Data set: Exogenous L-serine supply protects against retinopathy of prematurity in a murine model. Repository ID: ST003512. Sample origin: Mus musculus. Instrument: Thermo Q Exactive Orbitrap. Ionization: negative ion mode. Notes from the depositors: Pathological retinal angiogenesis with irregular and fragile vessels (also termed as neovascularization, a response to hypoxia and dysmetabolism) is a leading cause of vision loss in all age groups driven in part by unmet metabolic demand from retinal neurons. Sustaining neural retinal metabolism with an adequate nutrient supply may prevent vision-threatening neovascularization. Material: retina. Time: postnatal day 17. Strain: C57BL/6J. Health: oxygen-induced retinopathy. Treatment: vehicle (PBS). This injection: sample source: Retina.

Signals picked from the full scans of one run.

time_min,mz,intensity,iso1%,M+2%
1.67,153.0766,1.5e4,-,-
1.67,205.0910,1.5e4,-,-
1.73,83.0100,2.1e4,-,-
1.73,183.0297,1.3e4,-,-
1.73,574.1893,1.3e4,-,-
1.75,177.0403,3.9e4,-,-
1.75,160.0865,2.6e4,-,-
1.75,203.0752,2.2e4,-,-
1.75,109.0598,2.1e4,-,-
1.75,132.0309,1.8e4,-,-
1.75,91.0445,1.7e4,-,-
1.75,188.0644,1.6e4,-,-
1.75,92.0129,1.5e4,-,-
1.75,284.1253,1.4e4,-,-
1.75,211.0610,1.4e4,-,-
1.75,100.9843,1.4e4,-,-
1.75,109.0190,1.3e4,-,-
1.75,159.0490,1.3e4,-,-
1.75,203.1035,1.3e4,-,-
1.75,176.9277,1.3e4,-,-
1.78,107.0550,6.0e4,-,-
1.78,94.9960,3.3e4,-,-
1.78,203.0560,3.2e4,-,-
1.78,83.0375,2.6e4,-,-
1.80,78.3698,2.4e4,-,-
1.80,125.0535,2.0e4,-,-
1.80,221.8409,1.9e4,-,-
1.80,150.0487,1.6e4,-,-
1.80,143.0810,1.6e4,-,-
1.80,211.0804,1.5e4,-,-
1.80,157.2831,1.4e4,-,-
1.80,236.0929,1.3e4,-,-
1.93,107.0547,5.2e4,-,-
1.93,84.5534,2.0e4,-,-
1.93,97.0030,1.6e4,-,-
1.93,134.8634,1.4e4,-,-
1.93,215.0753,1.4e4,-,-
1.95,212.8333,1.7e4,-,-
1.95,305.1255,1.5e4,-,-
1.95,78.3388,1.2e4,-,-
